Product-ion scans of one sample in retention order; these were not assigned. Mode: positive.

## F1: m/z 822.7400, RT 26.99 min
m/z|abundance
521.4152|20
522.4722|52
523.4672|75
524.4710|79
525.4571|78
547.5132|24
548.4936|79
549.4880|100
550.4683|44
551.4722|53
576.5132|52
577.4975|74
579.5900|15
805.7181|37

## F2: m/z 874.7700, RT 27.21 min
m/z|abundance
573.5849|7
574.5994|17
575.5820|24
576.5853|28
577.5826|36
578.5964|36
579.5675|25
599.6185|13
600.5952|37
601.5582|31
838.8216|5
839.7785|12
856.8503|43
857.7841|100

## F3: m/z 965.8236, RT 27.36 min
m/z|abundance
259.2310|11
343.2662|11
603.5471|14
615.6475|14
618.7297|14
633.7793|12
643.5121|37
644.5467|70
880.8851|20
904.9256|24
905.9432|50
947.8677|100
948.8119|89
965.8160|89

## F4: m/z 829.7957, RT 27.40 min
m/z|abundance
95.0847|8
97.1014|4
225.2214|9
272.2942|8
365.4337|4
461.8752|4
485.4414|4
523.4727|45
543.3196|4
547.4564|5
551.4897|4
570.5471|100
572.4742|6
573.4746|5

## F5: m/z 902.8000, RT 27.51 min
m/z|abundance
339.3092|2
340.2976|1
576.5672|1
600.8481|2
601.6953|38
602.6387|100
603.5578|50
604.5097|44
605.4858|16
628.5605|2
866.8059|5
867.7838|4
884.8079|50
885.7327|39

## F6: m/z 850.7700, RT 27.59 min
m/z|abundance
549.5771|7
550.5797|18
551.5914|41
552.5806|69
553.5637|68
575.6096|26
576.5706|87
577.5533|100
578.5408|14
579.6377|15
604.6197|3
605.6438|4
815.7888|4
833.8320|12

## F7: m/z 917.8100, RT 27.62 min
m/z|abundance
591.6914|10
613.5558|100
614.6098|15
621.4392|13
633.6638|13
635.6033|48
636.6284|11
647.5602|64
648.6470|18
649.6967|11
661.6324|15
857.8748|15
899.9981|10
900.9203|20

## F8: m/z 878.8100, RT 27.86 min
m/z|abundance
577.9286|65
578.6826|100
579.4822|54
580.4786|1
603.8101|27
604.6760|62
605.5573|31
606.5567|1
860.8547|12
861.8566|12

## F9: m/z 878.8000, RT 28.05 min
m/z|abundance
575.5078|6
576.5580|18
577.5810|48
578.5299|100
579.4965|96
580.5135|20
581.5263|16
603.5981|18
604.5412|59
605.5137|62
606.4689|3
607.5801|3
860.7967|5
861.7783|21

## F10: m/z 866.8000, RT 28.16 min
m/z|abundance
564.6201|21
565.6314|51
566.6458|100
567.5994|95
577.6703|22
578.6259|68
579.6085|75
580.6124|10
591.6411|22
592.6323|81
593.6100|99
606.6364|12
607.6354|14
849.8967|22

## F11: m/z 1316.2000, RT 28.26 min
m/z|abundance
967.8967|9
1033.7310|15
1200.1534|19
1230.1230|7
1255.8124|5
1263.7223|16
1298.0825|100
1298.8878|35
1300.5433|21

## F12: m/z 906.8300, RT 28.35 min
m/z|abundance
577.6144|5
578.5984|6
579.5912|3
603.8410|22
604.7831|50
605.7274|64
606.6431|100
607.5442|46
608.4632|2
631.6364|2
632.6309|6
633.6238|5
888.8643|11
889.8787|12

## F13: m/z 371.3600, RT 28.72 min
m/z|abundance
135.1406|34
147.1207|33
161.1451|37
204.1740|36
215.1945|34
216.1761|48
230.2162|36
243.1994|54
244.2209|100
258.2462|65
259.2608|39
260.2333|76
274.2812|57
288.2888|61

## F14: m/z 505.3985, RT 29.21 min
m/z|abundance
243.2318|2
255.0637|2
281.3481|2
365.3319|2
387.2039|3
417.2635|2
445.2751|3
447.1323|10
459.2256|2
461.4873|2
463.1547|6
486.7061|2
487.3964|7
497.0192|100

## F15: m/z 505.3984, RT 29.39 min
m/z|abundance
266.3242|3
343.2847|3
385.3690|3
393.7063|4
406.4329|3
437.1845|4
445.4496|5
447.1367|19
463.2016|4
470.3309|3
487.3671|11
488.1956|5
496.8446|100
497.4828|37

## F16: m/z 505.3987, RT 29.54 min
m/z|abundance
240.2986|3
341.7499|5
355.1239|3
387.2349|3
421.0877|5
437.1769|5
445.1964|4
447.1393|14
463.1074|10
475.0009|4
487.2483|9
488.2367|4
496.8229|100
497.4358|34

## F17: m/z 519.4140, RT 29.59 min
m/z|abundance
343.2647|34
379.2775|26
392.9717|20
403.2232|28
434.1187|45
437.3733|23
451.3247|53
459.2454|29
460.3484|34
461.1988|57
477.1079|88
500.9027|27
501.5693|100
502.3512|18

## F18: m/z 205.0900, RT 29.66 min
m/z|abundance
102.1005|17
107.0192|20
118.9584|20
136.1446|22
145.9819|51
159.9982|100
162.1268|31
187.0116|49

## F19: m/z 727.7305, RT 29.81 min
m/z|abundance
347.3201|8
419.3447|12
433.3526|11
489.4522|10
503.4811|23
517.4672|38
531.4999|36
545.4863|10
557.5819|12
571.5973|12
615.5765|8
629.7123|13
643.6490|16
727.7236|100

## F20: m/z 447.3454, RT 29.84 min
m/z|abundance
83.0699|3
85.1038|36
86.0946|10
99.0761|30
141.0786|93
142.0914|55
148.9540|10
150.0419|5
289.1933|63
290.1464|100
307.1667|22
308.1632|35
430.3852|3
439.4435|2

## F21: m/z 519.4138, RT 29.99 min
m/z|abundance
242.9005|10
357.2145|13
384.1837|26
434.1378|16
435.0885|14
437.2298|27
445.5050|10
451.1935|57
459.2402|11
461.3080|33
477.1720|51
501.4787|100
502.5414|14
510.9015|10

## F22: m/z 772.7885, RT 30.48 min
m/z|abundance
341.4095|3
475.5544|18
491.4893|3
547.5970|4
643.9833|3
687.0407|7
688.0116|7
690.6084|3
691.5065|8
705.3414|3
755.1208|11
755.7960|100
756.6935|3
772.7803|23

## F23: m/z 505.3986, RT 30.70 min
m/z|abundance
329.1724|3
386.7753|5
411.1740|3
421.2679|6
423.2054|8
424.3468|3
445.1620|4
447.1852|5
463.0802|9
487.3587|8
488.2921|8
489.3056|2
496.8242|100
497.5520|36

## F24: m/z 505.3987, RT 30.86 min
m/z|abundance
230.0046|4
341.4043|3
370.7609|4
385.0271|3
387.3231|3
393.8147|3
421.2871|7
423.1161|6
447.2186|13
465.3297|5
487.5082|21
488.5667|4
496.8908|100
497.5168|49

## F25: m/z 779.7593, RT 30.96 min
m/z|abundance
97.1011|2
111.1166|2
128.8921|1
146.9820|1
272.9185|1
277.2148|1
305.2450|48
306.2488|2
309.9753|1
357.1493|1
575.5111|1
597.4843|1
689.0453|1
779.7613|100

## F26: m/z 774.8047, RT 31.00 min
m/z|abundance
263.1981|16
281.2416|19
475.5270|39
477.3720|8
689.3368|17
690.1213|7
692.4733|14
693.3470|15
707.0496|15
714.6215|11
716.3250|10
739.7641|10
756.5562|18
757.7074|100

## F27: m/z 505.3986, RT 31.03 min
m/z|abundance
359.3265|5
361.9315|4
423.3365|3
433.4085|5
437.1178|4
438.0310|4
445.2734|4
447.2856|8
463.2194|6
475.4337|3
487.4130|14
488.4904|13
496.8942|100
497.5262|49

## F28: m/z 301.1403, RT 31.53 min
m/z|abundance
171.1211|5
190.0682|4
195.0070|4
219.0695|7
227.1141|5
241.1484|7
243.0821|2
245.1483|19
255.2594|3
256.2849|3
282.3281|2
283.2367|8
284.1802|4
301.1361|100

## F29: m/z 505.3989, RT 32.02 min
m/z|abundance
229.9308|3
351.9743|2
355.9417|2
388.1945|2
420.1195|2
423.3730|9
437.1714|9
438.0188|4
447.2707|7
461.4558|2
463.1624|4
482.9565|2
488.2106|11
497.0484|100

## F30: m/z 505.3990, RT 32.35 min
m/z|abundance
281.2724|2
355.2689|4
387.1479|3
392.8397|3
399.1839|3
406.2605|2
423.2101|2
437.1636|8
445.3198|3
447.1578|5
487.3867|4
488.4305|4
496.8729|100
497.4791|24

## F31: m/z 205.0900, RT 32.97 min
m/z|abundance
125.8301|14
145.9828|44
159.1149|20
159.9982|100
162.1284|27
182.1325|14
187.0108|58

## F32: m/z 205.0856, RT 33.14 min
m/z|abundance
100.9426|18
120.0813|30
145.9825|78
159.9981|100
162.1266|32
187.0110|98
188.0700|36
195.9395|23

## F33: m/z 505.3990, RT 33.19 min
m/z|abundance
329.3141|3
355.0009|3
421.0780|2
422.2181|3
423.0891|7
437.0588|4
445.2687|6
447.0736|11
459.5419|2
486.8334|6
487.7421|3
488.3491|3
496.8376|100
497.4456|38

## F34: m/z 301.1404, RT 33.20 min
m/z|abundance
128.9743|5
132.9381|5
171.0444|13
189.0827|7
215.1745|5
219.1385|23
233.0236|9
241.2968|9
243.0555|9
245.1269|100
273.0916|7
282.3087|5
283.2356|38
284.2234|8

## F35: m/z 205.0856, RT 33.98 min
m/z|abundance
101.0658|19
145.9823|58
159.9980|100
160.8820|17
162.1279|39
173.0852|21
187.0120|85
188.1448|25
189.8522|18

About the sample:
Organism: Homo sapiens
Acquired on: LTQ Velos ETD
Preparation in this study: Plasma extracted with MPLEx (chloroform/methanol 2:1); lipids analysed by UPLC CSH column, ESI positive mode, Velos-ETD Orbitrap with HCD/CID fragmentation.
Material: blood plasma
Method: LC-MS/MS lipidomics, positive mode
Clinical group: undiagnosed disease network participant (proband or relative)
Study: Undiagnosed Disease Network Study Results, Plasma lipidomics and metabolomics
